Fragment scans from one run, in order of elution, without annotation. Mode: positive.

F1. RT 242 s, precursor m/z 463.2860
110.069,3.6
137.058,13.2
160.989,3.6
161.017,3.7
175.073,6.2
176.064,3.6
203.070,81.8
210.935,4.0
288.154,51.4
289.162,10.5
461.276,4.3
463.285,100.0

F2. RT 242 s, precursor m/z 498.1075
107.048,6.2
141.017,8.6
145.063,22.5
158.975,40.2
160.972,27.3
196.991,9.7
291.033,100.0
292.037,16.2
293.030,53.1
294.032,7.1

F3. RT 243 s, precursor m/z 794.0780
169.133,15.1
183.148,34.9
185.055,7.6
185.092,10.7
197.128,8.3
211.142,21.4
213.086,100.0
214.087,19.0
228.170,10.9
231.061,14.9
242.154,6.8
284.122,39.8
310.106,6.9
311.205,8.4
328.110,11.3
339.199,35.3
340.201,10.5
425.131,10.6
427.148,6.3
443.138,17.7
486.182,8.6
514.177,27.9
515.177,8.5
717.072,6.6
755.415,7.3
763.917,21.2
764.435,19.0
764.943,8.7

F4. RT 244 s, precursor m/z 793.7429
169.098,9.7
169.134,12.0
183.148,37.9
184.149,10.3
185.059,7.1
185.092,13.5
197.126,8.8
203.064,10.3
211.146,27.5
213.057,8.6
213.087,100.0
214.089,15.4
228.167,9.3
230.111,12.0
231.060,15.2
284.125,57.7
302.135,7.2
328.116,13.3
339.204,39.7
425.128,7.4
443.136,12.3
502.290,7.1
514.181,31.6
614.317,7.2
622.309,7.2
763.930,23.6
764.437,10.7
764.929,7.6

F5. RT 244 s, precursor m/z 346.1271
160.077,9.0
170.062,12.5
188.067,5.3
198.051,16.4
199.028,4.6
199.061,7.4
212.073,7.2
215.059,8.0
216.069,10.1
216.103,4.6
217.077,6.9
226.052,8.6
226.075,5.0
228.060,4.5
232.094,8.7
240.066,14.1
243.052,18.4
244.060,62.5
245.059,9.6
245.106,5.9
268.060,43.8
272.092,56.3
273.087,7.2
286.068,25.6
287.076,8.1
296.091,37.8
314.101,100.0
315.104,16.0

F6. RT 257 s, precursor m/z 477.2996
215.071,100.0
352.923,33.5

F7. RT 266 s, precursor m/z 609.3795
180.103,54.7
181.103,11.1
184.079,4.7
230.114,5.2
301.152,5.6
303.167,24.5
348.128,5.0
357.174,5.1
358.197,8.9
359.171,5.0
484.244,4.9
607.351,4.8
609.383,100.0

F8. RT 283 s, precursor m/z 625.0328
393.970,4.2
477.988,6.8
540.006,16.6
558.017,5.1
622.029,100.0
623.031,33.4

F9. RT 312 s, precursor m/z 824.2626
89.044,7.5
110.073,9.9
120.081,62.3
121.084,11.4
129.103,22.6
133.060,8.3
136.075,18.6
147.108,7.4
155.079,8.0
157.133,8.2
159.091,17.1
162.090,9.1
170.060,7.8
199.108,8.6
201.085,8.6
207.067,7.1
207.112,100.0
208.115,10.4
209.091,7.8
235.109,31.2
236.118,9.6
240.134,8.6
244.093,9.7
287.141,7.4
310.176,8.0
314.092,8.9
355.193,9.4
536.292,7.4

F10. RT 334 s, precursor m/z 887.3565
84.081,9.6
110.072,16.2
120.081,45.1
121.084,13.7
129.101,26.0
130.064,7.7
136.077,18.1
159.075,6.8
162.090,16.5
173.126,10.6
182.084,7.2
185.096,7.7
187.109,6.9
201.084,8.7
201.120,10.0
207.111,100.0
208.117,13.3
212.114,7.3
216.096,10.0
235.108,27.5
236.110,11.0
244.096,6.8
248.123,12.8
267.158,8.5
310.176,11.9
311.135,7.2
382.178,8.1
643.995,11.0

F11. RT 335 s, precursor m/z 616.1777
555.161,5.6
556.169,4.5
557.162,44.9
558.082,4.5
558.175,16.5
559.165,4.7
614.185,4.9
616.177,100.0

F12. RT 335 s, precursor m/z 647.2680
115.041,4.2
190.089,9.5
194.976,4.3
205.096,6.8
224.100,5.1
227.119,5.1
229.093,4.4
255.109,4.1
256.101,4.6
271.104,5.3
273.116,4.1
284.115,5.5
299.099,6.2
299.141,100.0
300.142,19.3
301.108,5.1
317.113,7.4
327.128,7.2
329.136,4.2
337.197,4.7
347.148,4.5
441.113,4.4
441.182,10.5
442.159,6.0
443.173,7.6
647.268,13.1

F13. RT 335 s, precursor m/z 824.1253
84.082,7.6
110.074,10.7
119.051,6.1
120.080,45.2
121.085,6.2
129.101,20.8
130.066,6.1
132.079,7.1
136.074,26.1
159.090,14.8
162.093,8.7
165.054,6.9
182.084,6.7
184.073,7.3
187.107,6.4
201.091,8.0
207.111,100.0
208.113,7.9
226.116,6.7
235.106,20.8
244.087,6.1
267.152,5.8
310.174,12.9
337.155,7.7
355.212,6.4
364.165,8.4
387.201,5.7
614.382,6.3

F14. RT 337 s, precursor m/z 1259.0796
120.081,14.4
129.102,6.4
136.075,6.5
138.055,9.7
147.075,19.2
169.098,8.7
204.088,6.6
213.157,7.0
230.110,10.2
247.140,7.0
248.126,42.3
269.124,7.2
270.143,21.9
271.141,9.1
287.122,7.1
288.152,7.7
319.157,9.1
376.178,9.1
398.204,16.3
399.208,8.7
400.210,9.5
416.167,9.0
416.214,100.0
417.211,20.3
440.209,14.2
441.215,6.7
628.335,6.2
702.343,7.9

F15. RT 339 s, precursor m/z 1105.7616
120.081,63.1
129.101,27.2
130.049,19.4
136.074,38.0
147.077,18.9
169.097,13.5
173.096,10.7
201.124,20.2
216.097,26.6
231.100,13.9
234.121,10.1
248.124,54.6
269.126,9.0
270.145,34.3
283.143,19.2
288.152,21.2
311.173,10.0
379.154,14.3
398.198,26.3
416.215,100.0
417.218,31.5
422.198,9.7
440.209,24.9
441.227,9.6
645.303,10.7
702.333,10.0
815.449,9.3
816.424,9.4

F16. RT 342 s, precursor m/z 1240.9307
120.079,17.3
129.101,22.0
136.078,12.3
141.105,19.3
169.094,11.3
191.100,10.2
201.126,10.0
216.092,12.4
217.096,12.3
248.123,14.1
266.150,10.2
270.149,21.5
288.152,100.0
289.157,11.9
311.133,13.3
312.160,9.1
365.177,14.6
376.183,10.2
398.204,22.2
399.205,8.9
416.166,9.7
416.211,52.7
417.227,11.0
437.221,9.8
440.214,26.2
441.219,13.6
493.249,9.3
705.357,8.3

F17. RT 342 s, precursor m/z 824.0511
86.099,11.0
110.068,4.7
120.080,41.8
121.082,5.8
129.103,18.1
136.078,10.9
157.062,4.7
159.089,14.5
162.088,6.4
173.094,5.2
184.064,5.2
187.105,6.7
193.099,4.6
201.082,4.9
207.113,100.0
208.085,5.3
208.113,12.4
209.122,5.2
233.169,5.5
235.108,19.3
240.130,4.6
243.141,5.0
244.088,6.7
258.111,6.4
269.150,5.6
310.162,5.5
373.157,5.2
437.193,14.1

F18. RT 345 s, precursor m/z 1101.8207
120.079,29.5
129.101,20.1
130.046,13.8
136.075,41.7
147.076,32.1
169.097,21.7
173.125,8.4
201.124,16.4
213.087,8.2
214.117,10.0
215.135,10.4
216.094,9.9
219.148,12.1
229.117,9.7
230.113,13.9
248.124,45.7
252.135,13.0
262.112,8.6
270.143,14.7
276.137,8.4
383.192,8.0
398.204,25.0
416.214,100.0
417.219,21.4
440.211,16.8
544.263,10.0
684.332,8.7
702.350,14.1

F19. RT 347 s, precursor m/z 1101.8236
86.094,15.6
101.074,10.3
120.078,60.4
129.100,25.8
136.074,80.9
147.076,21.9
169.095,14.0
173.130,12.9
199.109,10.3
213.086,11.4
229.114,10.5
230.117,26.3
231.097,18.6
248.123,67.4
249.125,12.9
270.145,26.6
283.143,15.5
297.156,13.6
311.170,10.5
319.165,11.9
376.186,12.4
398.203,29.5
399.203,12.7
416.215,100.0
417.214,55.9
440.211,29.1
693.309,12.3
702.345,15.6

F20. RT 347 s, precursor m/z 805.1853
84.080,5.3
129.101,26.3
142.085,7.2
147.075,13.4
159.084,6.5
184.073,100.0
185.080,10.9
187.108,17.0
188.109,7.2
209.089,4.5
225.170,5.0
226.119,5.8
240.135,7.9
244.114,6.5
337.200,4.6
339.167,4.3
357.213,5.8
361.119,5.8
361.157,19.3
373.157,6.3
442.165,4.8
489.230,4.4
581.207,4.8
601.147,4.7
693.307,6.4
745.252,13.8
746.257,6.7
746.290,6.1

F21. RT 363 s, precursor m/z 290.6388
86.096,13.6
91.054,7.8
95.088,5.8
98.983,9.0
104.109,29.2
105.066,6.8
112.990,10.0
119.087,10.5
124.997,9.4
128.059,9.5
130.999,15.3
136.931,16.5
143.082,9.9
149.007,14.6
154.942,15.6
162.947,13.6
172.951,20.5
180.955,12.5
184.072,100.0
190.963,53.9
192.955,10.5
198.966,24.8
205.055,5.5
216.980,79.5
223.061,6.5
228.974,30.2
240.098,7.1
258.036,9.2

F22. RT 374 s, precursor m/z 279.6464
86.099,8.4
97.968,5.4
98.984,15.1
104.107,13.1
105.113,4.4
118.918,11.1
124.999,64.8
131.001,6.0
136.929,10.1
146.994,8.6
149.011,7.1
154.940,14.8
162.945,5.9
166.062,8.4
171.034,4.7
172.953,15.2
180.959,5.7
181.028,15.9
184.072,100.0
185.072,6.1
188.923,6.2
189.043,4.8
190.963,40.4
198.968,15.1
214.959,6.1
216.979,38.7
228.981,7.8
240.097,27.7

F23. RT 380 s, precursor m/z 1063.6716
104.107,19.3
184.073,41.0
502.329,4.8
520.340,100.0
521.343,26.0
522.346,4.2
526.329,4.4
542.322,4.4
544.340,93.7
545.343,26.4
546.346,4.7
1063.677,27.2

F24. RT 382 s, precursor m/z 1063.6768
104.107,25.1
184.073,47.7
483.248,6.7
502.329,5.5
520.339,100.0
521.343,25.2
522.346,4.7
526.330,4.8
542.321,15.5
543.326,5.1
544.339,94.0
545.343,26.7
546.346,4.8
1063.669,15.1

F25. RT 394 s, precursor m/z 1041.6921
104.107,19.4
184.073,43.4
478.330,5.3
496.341,100.0
497.345,24.6
528.347,4.8
546.357,97.3
547.360,27.3
548.363,4.9
1041.692,21.9

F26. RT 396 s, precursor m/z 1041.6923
104.107,27.6
184.074,53.0
478.331,6.6
496.342,100.0
497.345,26.1
498.349,4.6
518.322,5.2
528.349,4.3
546.357,99.0
547.361,24.0
548.364,5.4
1041.690,14.1

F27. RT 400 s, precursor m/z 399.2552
86.096,10.7
98.984,5.0
125.001,13.5
145.106,4.9
163.013,24.5
165.021,6.0
181.024,10.4
184.073,11.3
199.074,12.4
216.990,6.6
283.264,8.2
313.206,11.6
317.188,6.1
319.197,18.8
320.195,4.9
331.211,15.1
335.191,8.0
337.205,100.0
338.215,7.6
341.174,5.6
355.213,9.6
379.330,4.6

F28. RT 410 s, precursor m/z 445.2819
121.065,9.7
123.081,15.2
141.055,14.1
149.060,18.6
151.076,29.0
167.070,37.1
168.075,5.2
169.051,29.6
169.087,10.6
177.054,6.0
179.070,4.5
193.051,5.6
195.066,100.0
196.069,10.4
197.082,17.0
213.077,8.8
221.045,5.2
223.061,52.5
224.065,5.6
239.055,5.6
241.071,18.2

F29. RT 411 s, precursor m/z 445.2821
121.066,13.4
123.082,12.5
125.023,5.7
141.055,19.4
149.060,31.0
150.065,4.2
151.076,28.4
165.055,4.0
167.072,38.2
169.050,37.3
169.088,12.0
177.055,9.5
179.071,7.2
193.051,21.9
195.066,100.0
196.071,12.8
197.081,13.2
213.079,7.1
221.044,21.1
223.061,57.5
224.066,4.5
239.056,8.2
241.070,8.5

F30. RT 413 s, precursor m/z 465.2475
84.081,4.2
95.071,4.9
123.085,6.4
163.014,4.5
184.074,6.0
193.173,4.0
195.065,11.7
213.152,4.0
223.060,8.3
229.012,4.2
292.300,41.8
293.302,7.5
391.174,8.5
393.201,4.1
409.179,9.8
419.259,4.3
465.249,100.0

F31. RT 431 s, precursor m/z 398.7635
86.093,6.5
124.999,7.7
163.015,20.6
181.026,4.7
184.073,11.5
185.052,4.5
216.977,4.5
295.191,5.4
313.201,5.7
319.193,27.6
320.197,6.2
331.214,13.2
337.207,100.0
338.212,25.1
355.216,12.3
360.224,4.5
397.225,11.2

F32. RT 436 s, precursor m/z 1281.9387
104.107,5.8
184.074,100.0
185.077,5.8
524.374,46.4
525.378,11.8
758.573,36.6
759.578,16.2
760.582,5.5
1281.942,12.8

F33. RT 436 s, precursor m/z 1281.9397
104.108,5.7
184.074,100.0
185.077,5.7
524.374,44.1
525.376,11.4
758.573,33.1
759.579,13.4
760.580,4.3
1281.939,9.9

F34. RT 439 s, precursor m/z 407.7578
86.096,8.6
95.084,6.4
124.999,8.2
131.001,8.5
145.001,7.4
163.016,28.8
167.014,6.6
169.019,9.6
174.987,6.3
181.027,13.2
184.074,100.0
185.013,7.5
189.010,15.0
195.000,7.3
199.031,6.3
212.031,5.4
233.075,6.2
239.057,5.4
255.064,6.9
262.253,12.9
263.091,5.3
264.268,16.9
283.272,6.5
307.134,5.8
334.174,16.4
335.176,9.3
351.162,6.0
353.178,6.6

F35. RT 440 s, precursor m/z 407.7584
86.096,8.6
125.002,14.5
137.002,5.4
140.984,6.1
149.011,5.4
155.016,4.9
156.968,4.3
163.014,8.9
167.038,6.8
171.092,4.5
174.993,6.4
181.025,7.7
184.073,100.0
185.019,8.1
199.028,5.2
216.976,4.5
225.038,8.6
239.057,5.4
240.101,4.9
258.003,4.1
262.250,6.9
263.258,4.3
264.270,14.7
331.219,4.8
333.154,6.7
334.174,10.9
335.179,8.4
343.203,5.9

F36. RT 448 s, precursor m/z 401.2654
98.983,5.2
124.996,27.5
133.973,6.2
136.998,6.4
163.010,17.3
166.071,5.2
184.074,14.9
190.970,4.6
197.087,4.9
216.978,9.4
247.924,6.7
311.143,5.1
311.305,4.4
313.190,6.4
319.191,32.8
320.200,5.9
331.223,4.7
332.006,5.2
337.146,6.0
337.206,100.0
338.208,32.8
340.206,4.8
341.208,5.0
355.219,16.2
356.224,6.2
357.231,5.6
399.308,7.9

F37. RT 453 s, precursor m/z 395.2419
84.087,3.0
171.058,3.6
184.072,13.1
189.004,3.5
216.986,2.6
264.270,4.7
267.159,3.0
303.184,15.3
304.169,2.4
304.191,2.6
337.208,2.9
339.182,4.3
393.219,5.4
395.241,100.0

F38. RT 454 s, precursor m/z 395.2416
84.960,5.4
98.985,9.5
149.134,5.3
155.005,4.7
184.072,31.3
185.081,7.2
194.157,5.8
229.042,5.1
264.272,9.0
285.153,5.0
285.180,4.8
303.186,24.8
319.197,4.8
335.188,6.9
337.225,5.2
347.291,5.0
393.229,22.6
395.241,100.0

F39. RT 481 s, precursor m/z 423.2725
104.107,8.6
125.000,18.6
154.985,5.1
158.020,4.9
163.014,7.7
167.005,8.8
171.012,7.1
181.023,6.3
184.076,38.3
188.982,5.4
191.006,4.8
191.180,7.6
192.013,5.1
193.026,5.8
209.037,5.3
227.061,5.8
239.060,8.3
343.191,15.8
367.203,7.9
421.262,5.6
423.273,100.0

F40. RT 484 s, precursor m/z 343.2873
125.000,17.4
184.074,100.0
185.073,5.8
236.242,5.0
256.262,5.0
264.273,40.7
265.277,11.3
341.413,4.0

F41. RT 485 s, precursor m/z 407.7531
86.099,14.9
98.985,7.1
124.999,34.2
136.999,5.8
159.000,5.4
163.014,18.5
165.016,6.7
167.033,5.4
169.020,5.2
170.994,6.2
171.032,7.2
174.988,18.2
177.017,5.4
181.024,13.0
182.051,5.6
184.073,100.0
185.014,6.4
185.077,12.3
189.004,18.8
191.001,9.2
199.032,5.8
203.024,6.9
215.019,5.7
256.092,6.0
262.256,17.2
264.272,16.9
272.998,7.9
334.170,13.4

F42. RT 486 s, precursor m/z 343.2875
86.099,5.1
104.110,4.8
105.047,4.4
125.001,38.0
164.048,4.4
184.074,100.0
185.080,16.1
186.076,4.6
264.209,4.8
264.235,8.4
264.269,71.1
265.277,10.6

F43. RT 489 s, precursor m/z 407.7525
86.099,9.7
104.110,5.1
105.070,7.0
124.999,15.1
131.000,6.4
143.000,7.7
154.997,4.9
163.017,27.8
169.008,4.9
171.005,5.0
171.030,5.7
174.991,12.8
176.997,4.8
181.022,6.2
182.992,4.8
184.072,100.0
184.987,5.9
185.006,7.4
185.078,10.0
189.008,10.1
191.002,8.7
197.013,5.0
199.024,8.8
258.010,8.3
262.248,5.1
264.271,8.8
334.174,7.5
335.170,6.5

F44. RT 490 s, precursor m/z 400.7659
86.097,6.4
125.004,7.6
184.073,100.0
185.076,11.8
236.094,4.1
256.006,4.1
264.083,4.3
265.278,5.6
273.994,5.4
337.202,13.2
338.207,7.4
339.219,4.5
355.218,4.9

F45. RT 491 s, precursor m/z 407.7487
86.096,7.2
91.057,5.3
125.001,12.7
140.982,6.9
153.013,5.4
157.015,7.1
158.991,5.4
161.973,5.1
162.997,6.0
163.989,5.6
169.010,5.3
170.996,5.8
174.991,7.4
181.033,11.4
184.071,100.0
185.078,13.8
189.003,10.8
190.997,10.3
199.030,7.7
201.009,10.8
223.046,6.4
262.255,17.3
264.269,27.3
265.271,8.5
282.017,6.5
334.176,17.3

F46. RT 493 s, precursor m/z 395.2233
116.972,12.7
116.983,14.9
118.968,10.6
130.999,16.5
143.000,14.7
145.015,17.4
148.962,23.3
156.981,12.4
157.015,16.8
170.999,17.2
173.009,26.2
174.990,100.0
175.994,11.2
176.983,24.1
177.004,20.1
179.002,11.2
181.051,21.0
185.011,20.0
187.024,12.5
189.005,53.0
191.006,17.4
195.068,11.6
198.999,12.3
199.027,12.3
203.019,28.5
205.021,12.7
209.083,14.2
367.199,12.0

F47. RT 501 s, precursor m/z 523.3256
104.108,5.2
184.074,61.3
185.079,5.4
465.246,10.3
466.248,5.9
467.266,7.5
521.310,79.3
523.326,100.0

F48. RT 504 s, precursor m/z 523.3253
124.998,4.6
149.142,2.9
175.149,2.8
184.036,2.7
184.073,62.9
185.075,2.7
213.168,2.6
258.000,2.7
465.248,8.4
466.236,2.7
467.260,6.5
468.269,3.4
521.307,31.0
523.324,100.0

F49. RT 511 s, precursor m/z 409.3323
86.097,9.9
125.002,12.9
131.004,5.3
149.061,8.6
149.101,5.7
151.075,7.1
159.008,5.2
163.013,17.6
163.082,5.3
165.093,11.9
167.016,6.8
169.019,7.3
174.995,11.0
177.089,16.9
179.108,5.6
181.028,9.4
184.036,5.3
184.074,100.0
185.010,6.9
185.075,5.2
189.004,11.7
191.007,8.4
191.105,13.3
203.023,8.3
205.125,6.4
243.175,6.3
264.270,19.5
354.198,9.1

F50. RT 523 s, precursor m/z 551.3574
91.052,5.3
165.090,20.1
166.081,7.7
184.074,15.0
243.002,5.2
495.292,6.2
549.347,13.7
551.357,100.0

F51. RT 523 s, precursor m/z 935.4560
86.096,5.0
133.083,9.5
147.049,15.5
148.050,4.4
165.057,5.7
166.092,5.4
170.039,4.4
184.075,27.5
189.097,5.8
191.075,20.0
235.097,10.7
268.009,4.3
279.128,5.1
280.134,4.2
305.977,7.6
325.003,5.3
526.332,5.8
782.554,6.5
935.453,100.0

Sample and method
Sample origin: Homo sapiens
MS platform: maXis
This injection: material: plasma
Data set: S aureus infection biomarkers
Tags: GNPS, Metabolomics, plasma, human
